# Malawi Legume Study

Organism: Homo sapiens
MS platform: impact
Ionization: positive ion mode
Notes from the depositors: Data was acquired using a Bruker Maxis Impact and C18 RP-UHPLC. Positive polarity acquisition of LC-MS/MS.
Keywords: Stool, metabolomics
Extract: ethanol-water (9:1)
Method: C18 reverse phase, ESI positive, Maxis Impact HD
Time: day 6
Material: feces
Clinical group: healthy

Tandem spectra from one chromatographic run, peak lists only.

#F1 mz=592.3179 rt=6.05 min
|m/z|Rel. Int.|
|:---|:---|
|180.1021|0.28|
|299.1365|0.29|
|301.1531|1.00|
|302.1551|0.19|
|303.1671|0.34|
|304.1703|0.07|
|466.2314|0.08|
|589.2958|0.05|
|590.3003|0.05|
|592.3168|0.08|

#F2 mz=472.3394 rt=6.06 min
|m/z|Rel. Int.|
|:---|:---|
|85.0303|0.31|
|144.1003|0.14|
|165.0890|0.13|
|166.0923|0.12|
|239.1761|0.10|
|313.2594|0.12|
|415.2178|0.14|
|433.2274|0.12|
|470.3227|0.64|
|472.3400|1.00|

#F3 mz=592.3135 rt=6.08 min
|m/z|Rel. Int.|
|:---|:---|
|180.1004|0.37|
|273.1566|0.07|
|299.1378|0.25|
|301.1536|1.00|
|302.1554|0.19|
|303.1685|0.32|
|304.1736|0.12|
|466.2314|0.08|
|589.2955|0.05|
|592.3203|0.07|

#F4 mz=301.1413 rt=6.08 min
|m/z|Rel. Int.|
|:---|:---|
|171.0945|0.08|
|180.1058|0.15|
|184.9531|0.08|
|197.9792|0.08|
|258.9902|0.08|
|282.2738|0.18|
|282.3148|0.09|
|298.8688|0.08|
|299.1424|0.10|
|301.1374|1.00|

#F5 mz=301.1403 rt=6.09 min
|m/z|Rel. Int.|
|:---|:---|
|131.0832|0.05|
|180.0956|0.06|
|193.0389|0.06|
|202.9943|0.07|
|245.0795|0.12|
|257.1136|0.07|
|264.2454|0.05|
|279.1514|0.05|
|285.1126|0.05|
|301.1400|1.00|

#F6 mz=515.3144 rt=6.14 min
|m/z|Rel. Int.|
|:---|:---|
|86.0982|0.09|
|104.1067|0.50|
|144.1063|0.06|
|146.9840|0.18|
|313.2147|0.07|
|313.2720|0.25|
|370.1057|0.06|
|459.1675|0.06|
|459.2472|0.54|
|515.3190|1.00|

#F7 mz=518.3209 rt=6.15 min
|m/z|Rel. Int.|
|:---|:---|
|104.1062|0.36|
|180.9569|0.06|
|184.0712|0.12|
|313.2768|0.06|
|459.2437|0.63|
|460.2514|0.16|
|515.3160|0.29|
|515.8089|0.12|
|516.3209|0.19|
|518.3164|1.00|

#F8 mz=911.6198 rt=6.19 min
|m/z|Rel. Int.|
|:---|:---|
|104.1075|0.06|
|317.0764|0.08|
|346.0532|0.07|
|459.2595|0.09|
|491.2407|0.06|
|518.3362|0.06|
|673.3505|0.06|
|718.3111|0.06|
|907.6680|0.06|
|911.6202|1.00|

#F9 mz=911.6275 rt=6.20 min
|m/z|Rel. Int.|
|:---|:---|
|108.0432|0.04|
|175.1291|0.04|
|458.7314|0.04|
|519.3201|0.04|
|543.7668|0.04|
|613.2899|0.04|
|804.6377|0.04|
|859.4795|0.05|
|889.9252|0.04|
|911.6268|1.00|

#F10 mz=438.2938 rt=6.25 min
|m/z|Rel. Int.|
|:---|:---|
|116.0692|0.07|
|155.0127|0.10|
|241.1130|0.10|
|266.2834|0.43|
|284.3010|0.14|
|285.2977|0.13|
|299.2626|0.13|
|420.3002|0.13|
|421.2910|0.13|
|438.2963|1.00|

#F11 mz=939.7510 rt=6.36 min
|m/z|Rel. Int.|
|:---|:---|
|321.2091|0.08|
|339.2202|0.37|
|340.2232|0.08|
|345.2364|0.08|
|357.2289|0.35|
|358.2330|0.08|
|375.2432|0.17|
|639.4848|1.00|
|640.4881|0.34|
|641.4933|0.09|

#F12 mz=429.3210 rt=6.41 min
|m/z|Rel. Int.|
|:---|:---|
|145.0990|0.10|
|283.0474|0.06|
|301.0826|0.07|
|317.1801|0.06|
|358.2343|0.12|
|369.1556|0.08|
|397.6613|0.09|
|414.8294|0.08|
|427.3616|0.09|
|429.3150|1.00|

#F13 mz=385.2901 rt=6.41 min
|m/z|Rel. Int.|
|:---|:---|
|105.9863|0.08|
|197.2326|0.07|
|283.2627|0.08|
|303.3040|0.09|
|322.3146|0.08|
|340.0234|0.09|
|360.0929|0.08|
|362.0712|0.08|
|367.3415|0.12|
|385.2946|1.00|

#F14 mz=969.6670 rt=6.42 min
|m/z|Rel. Int.|
|:---|:---|
|118.0956|0.05|
|242.9275|0.04|
|300.1452|0.04|
|388.1093|0.05|
|496.3473|0.04|
|630.6413|0.05|
|835.5221|0.04|
|965.7537|0.04|
|967.0844|0.06|
|969.6696|1.00|

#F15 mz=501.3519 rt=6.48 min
|m/z|Rel. Int.|
|:---|:---|
|144.1176|0.08|
|221.0926|0.09|
|300.2765|0.08|
|310.6631|0.15|
|318.9066|0.10|
|449.0592|0.09|
|495.3253|0.08|
|498.3134|0.15|
|499.3584|0.19|
|501.3560|1.00|

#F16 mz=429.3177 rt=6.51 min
|m/z|Rel. Int.|
|:---|:---|
|111.1213|0.11|
|120.0853|0.09|
|166.0814|0.10|
|203.0495|0.09|
|240.1579|0.09|
|342.0500|0.09|
|373.2191|0.11|
|416.3055|0.14|
|427.3578|0.21|
|429.3210|1.00|

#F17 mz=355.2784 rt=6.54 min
|m/z|Rel. Int.|
|:---|:---|
|80.9475|0.09|
|107.0526|0.08|
|113.0797|0.09|
|187.1467|0.08|
|258.8903|0.09|
|309.2281|0.09|
|331.3000|0.21|
|342.2278|0.08|
|345.1906|0.10|
|355.2820|1.00|

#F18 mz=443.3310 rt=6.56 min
|m/z|Rel. Int.|
|:---|:---|
|137.0949|0.08|
|148.0593|0.06|
|165.0916|0.13|
|207.1366|0.05|
|221.1845|0.06|
|333.0927|0.05|
|386.3645|0.05|
|423.3582|0.05|
|426.3884|0.05|
|443.3319|1.00|

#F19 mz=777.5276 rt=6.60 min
|m/z|Rel. Int.|
|:---|:---|
|164.9234|0.13|
|168.1047|0.10|
|184.0708|0.11|
|268.1718|0.08|
|270.3214|0.10|
|337.1066|0.08|
|338.0175|0.08|
|568.8028|0.08|
|746.0604|0.08|
|777.5317|1.00|

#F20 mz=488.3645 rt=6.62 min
|m/z|Rel. Int.|
|:---|:---|
|90.9778|0.06|
|195.0031|0.08|
|301.2566|0.06|
|317.2087|0.12|
|456.0812|0.07|
|477.9889|0.06|
|478.0713|0.06|
|485.3468|0.11|
|486.2635|0.11|
|488.3600|1.00|

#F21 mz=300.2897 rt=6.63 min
|m/z|Rel. Int.|
|:---|:---|
|81.0715|0.04|
|95.0875|0.04|
|111.1253|0.04|
|122.0589|0.04|
|123.1133|0.06|
|149.0567|0.04|
|282.2834|0.10|
|283.2609|0.10|
|284.2755|0.05|
|300.2870|1.00|

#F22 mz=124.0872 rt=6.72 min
|m/z|Rel. Int.|
|:---|:---|
|83.0555|0.04|
|124.0854|1.00|

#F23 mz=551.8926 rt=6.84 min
|m/z|Rel. Int.|
|:---|:---|
|117.0949|1.00|
|125.0014|0.61|
|157.0990|0.51|
|166.0849|0.38|
|295.9037|0.58|
|303.1869|0.63|
|400.1159|0.52|
|429.1827|0.41|
|550.2682|0.46|
|550.3481|0.42|

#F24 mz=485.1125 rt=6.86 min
|m/z|Rel. Int.|
|:---|:---|
|104.1083|0.23|
|299.2607|0.14|
|310.3112|0.15|
|313.2713|0.28|
|341.3064|0.30|
|348.6568|0.09|
|464.3108|0.11|
|482.3267|0.18|
|483.3769|0.13|
|485.1165|1.00|

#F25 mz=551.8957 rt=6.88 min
|m/z|Rel. Int.|
|:---|:---|
|117.0915|0.70|
|161.0046|0.29|
|175.1374|0.94|
|184.0705|0.45|
|186.1268|0.50|
|215.1445|1.00|
|244.1711|0.83|
|251.1316|0.32|
|369.3413|0.61|
|389.2442|0.53|

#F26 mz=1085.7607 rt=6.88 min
|m/z|Rel. Int.|
|:---|:---|
|80.9483|0.07|
|263.0329|0.07|
|325.9735|0.08|
|369.2117|0.07|
|499.3472|0.09|
|660.9623|0.08|
|701.2686|0.08|
|735.2365|0.08|
|853.5969|0.08|
|1085.7515|1.00|

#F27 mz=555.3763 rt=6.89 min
|m/z|Rel. Int.|
|:---|:---|
|79.0665|0.42|
|175.1343|0.36|
|186.0325|0.33|
|215.1164|0.28|
|270.9146|0.30|
|324.3059|0.49|
|552.3375|0.31|
|552.6509|0.37|
|553.8637|0.31|
|555.3785|1.00|

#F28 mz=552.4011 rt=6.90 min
|m/z|Rel. Int.|
|:---|:---|
|119.0970|0.42|
|184.0743|1.00|
|215.1432|0.42|
|226.9576|0.42|
|231.1288|0.44|
|235.0813|0.49|
|244.1694|0.51|
|334.1737|0.56|
|548.4108|0.48|
|550.3170|0.46|

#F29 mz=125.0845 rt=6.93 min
|m/z|Rel. Int.|
|:---|:---|
|124.0370|0.10|
|124.0869|1.00|
|125.0750|0.17|
|125.1074|0.11|

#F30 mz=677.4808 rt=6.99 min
|m/z|Rel. Int.|
|:---|:---|
|80.9514|0.09|
|104.0093|0.06|
|217.0565|0.08|
|252.9851|0.06|
|330.1628|0.06|
|331.1934|0.08|
|341.3137|0.08|
|343.2158|0.09|
|562.7286|0.07|
|677.4792|1.00|

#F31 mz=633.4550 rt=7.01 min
|m/z|Rel. Int.|
|:---|:---|
|117.0887|0.07|
|147.1169|0.07|
|231.1252|0.06|
|274.1003|0.09|
|448.5425|0.09|
|471.7788|0.06|
|539.3118|0.07|
|545.3621|0.07|
|586.3160|0.06|
|633.4560|1.00|

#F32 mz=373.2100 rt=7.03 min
|m/z|Rel. Int.|
|:---|:---|
|81.0685|0.10|
|123.1096|0.10|
|141.1664|0.09|
|175.1202|0.09|
|175.1446|0.14|
|211.1516|0.10|
|317.2126|0.12|
|329.2140|0.09|
|360.2167|0.09|
|373.2082|1.00|

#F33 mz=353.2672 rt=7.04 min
|m/z|Rel. Int.|
|:---|:---|
|287.2262|0.02|
|317.2076|0.02|
|325.1905|0.02|
|331.3059|0.04|
|334.2067|0.02|
|335.1547|0.02|
|350.3456|0.02|
|351.2274|0.10|
|351.2762|0.02|
|353.2648|1.00|

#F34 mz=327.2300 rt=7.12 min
|m/z|Rel. Int.|
|:---|:---|
|90.0541|0.06|
|151.1396|0.06|
|214.8670|0.06|
|216.9966|0.06|
|234.9348|0.06|
|251.0433|0.06|
|281.2534|0.07|
|325.2120|0.06|
|325.2675|0.11|
|327.2279|1.00|

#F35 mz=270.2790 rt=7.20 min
|m/z|Rel. Int.|
|:---|:---|
|81.0721|0.26|
|95.0835|0.31|
|108.0441|0.31|
|130.1220|0.31|
|131.0010|0.27|
|144.1382|0.27|
|158.9843|0.26|
|171.1204|0.38|
|178.0165|0.36|
|230.1379|1.00|

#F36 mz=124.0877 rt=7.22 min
|m/z|Rel. Int.|
|:---|:---|
|113.9627|0.05|
|116.9749|0.04|
|124.0873|1.00|

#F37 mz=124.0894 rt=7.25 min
|m/z|Rel. Int.|
|:---|:---|
|97.0464|0.03|
|113.9661|0.03|
|124.0869|1.00|

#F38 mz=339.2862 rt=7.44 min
|m/z|Rel. Int.|
|:---|:---|
|95.0883|0.04|
|127.1531|0.04|
|211.1451|0.04|
|219.2071|0.05|
|321.3327|0.04|
|337.0513|0.06|
|337.1056|1.00|
|337.2139|0.08|
|337.2760|0.12|
|339.2892|0.78|

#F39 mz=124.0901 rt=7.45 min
|m/z|Rel. Int.|
|:---|:---|
|83.0625|0.07|
|116.9709|0.02|
|124.0882|1.00|

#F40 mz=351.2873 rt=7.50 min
|m/z|Rel. Int.|
|:---|:---|
|80.9532|0.07|
|85.1024|0.04|
|117.0723|0.04|
|165.0889|0.05|
|175.9768|0.05|
|189.0096|0.05|
|235.0034|0.04|
|313.2980|0.05|
|349.1331|0.07|
|351.2921|1.00|

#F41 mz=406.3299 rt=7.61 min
|m/z|Rel. Int.|
|:---|:---|
|109.1047|0.09|
|147.0865|0.13|
|152.1128|0.08|
|184.0504|0.08|
|184.0720|0.17|
|203.1302|0.08|
|257.2268|0.08|
|360.3273|0.30|
|402.1969|0.09|
|406.3291|1.00|

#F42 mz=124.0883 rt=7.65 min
|m/z|Rel. Int.|
|:---|:---|
|107.0482|0.02|
|122.0071|0.04|
|124.0874|1.00|

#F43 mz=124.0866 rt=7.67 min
|m/z|Rel. Int.|
|:---|:---|
|83.0538|0.03|
|124.0881|1.00|

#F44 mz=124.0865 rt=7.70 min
|m/z|Rel. Int.|
|:---|:---|
|83.0598|0.02|
|124.0881|1.00|

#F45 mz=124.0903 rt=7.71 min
|m/z|Rel. Int.|
|:---|:---|
|113.9646|1.00|

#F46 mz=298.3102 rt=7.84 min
|m/z|Rel. Int.|
|:---|:---|
|115.0739|0.05|
|149.0920|0.08|
|184.8844|0.07|
|187.1124|0.05|
|256.2610|0.18|
|257.2446|0.12|
|269.1712|0.05|
|275.2616|0.07|
|276.1723|0.06|
|298.3134|1.00|

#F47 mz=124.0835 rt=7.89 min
|m/z|Rel. Int.|
|:---|:---|
|82.0248|0.01|
|83.0606|0.01|
|115.9638|0.01|
|124.0869|1.00|

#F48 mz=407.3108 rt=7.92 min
|m/z|Rel. Int.|
|:---|:---|
|83.0840|0.08|
|109.1007|0.07|
|184.0753|0.29|
|252.8750|0.10|
|349.1561|0.09|
|362.8699|0.10|
|398.8453|0.13|
|399.3462|0.08|
|405.3365|0.18|
|407.3164|1.00|

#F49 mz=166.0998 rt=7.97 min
|m/z|Rel. Int.|
|:---|:---|
|84.0436|0.08|
|85.0465|0.12|
|109.1011|0.09|
|110.9870|0.10|
|124.0857|0.62|
|125.0743|0.17|
|126.0761|0.08|
|148.0876|0.13|
|166.0985|1.00|

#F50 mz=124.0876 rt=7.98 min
|m/z|Rel. Int.|
|:---|:---|
|97.0767|0.01|
|124.0873|1.00|

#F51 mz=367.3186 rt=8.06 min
|m/z|Rel. Int.|
|:---|:---|
|85.0306|0.01|
|184.8939|0.01|
|284.8107|0.01|
|322.2691|0.02|
|331.2665|0.01|
|340.7743|0.01|
|350.2428|0.01|
|365.1352|0.10|
|365.3022|0.01|
|367.3170|1.00|

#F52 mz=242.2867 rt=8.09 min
|m/z|Rel. Int.|
|:---|:---|
|86.0229|0.06|
|160.0897|0.05|
|201.1280|0.04|
|242.2843|1.00|

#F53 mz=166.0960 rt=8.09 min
|m/z|Rel. Int.|
|:---|:---|
|81.0433|0.08|
|123.0771|0.08|
|124.0866|0.86|
|125.0766|0.13|
|125.0938|0.13|
|140.0656|0.06|
|148.0867|0.06|
|150.0727|0.10|
|151.0261|0.07|
|166.0992|1.00|

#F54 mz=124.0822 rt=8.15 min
|m/z|Rel. Int.|
|:---|:---|
|83.0613|1.00|
|84.0548|0.33|
|102.9569|0.44|
|116.9709|0.53|

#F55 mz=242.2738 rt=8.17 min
|m/z|Rel. Int.|
|:---|:---|
|100.1187|1.00|
|146.0962|0.81|
|201.1368|0.71|
|210.9206|0.65|
|223.1697|0.65|
|225.1422|0.77|

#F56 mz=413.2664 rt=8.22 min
|m/z|Rel. Int.|
|:---|:---|
|97.1000|0.08|
|105.8598|0.10|
|109.0960|0.09|
|184.8889|0.09|
|189.0141|0.13|
|293.2149|0.10|
|301.1426|0.20|
|368.7900|0.08|
|411.2863|0.14|
|413.2676|1.00|

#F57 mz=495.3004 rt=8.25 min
|m/z|Rel. Int.|
|:---|:---|
|86.0939|0.03|
|123.1087|0.03|
|171.0545|0.03|
|184.0711|0.04|
|241.1273|0.05|
|354.9455|0.05|
|361.2697|0.03|
|404.7592|0.04|
|429.1668|0.04|
|495.3016|1.00|

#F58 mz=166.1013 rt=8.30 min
|m/z|Rel. Int.|
|:---|:---|
|84.0804|0.06|
|124.0865|0.90|
|125.0772|0.13|
|137.0813|0.07|
|148.0877|0.11|
|166.0977|1.00|

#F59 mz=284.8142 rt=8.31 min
|m/z|Rel. Int.|
|:---|:---|
|83.0796|0.92|
|116.9730|0.88|
|143.0603|0.76|
|160.0721|0.84|
|167.0557|0.76|
|198.0124|0.76|
|216.9265|0.96|
|226.1333|0.88|
|245.8740|1.00|
|266.2248|0.92|

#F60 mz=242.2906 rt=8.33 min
|m/z|Rel. Int.|
|:---|:---|
|85.1027|0.05|
|116.9747|0.05|
|141.1635|0.04|
|148.0869|0.03|
|225.1055|0.04|
|237.0880|0.03|
|242.2867|1.00|
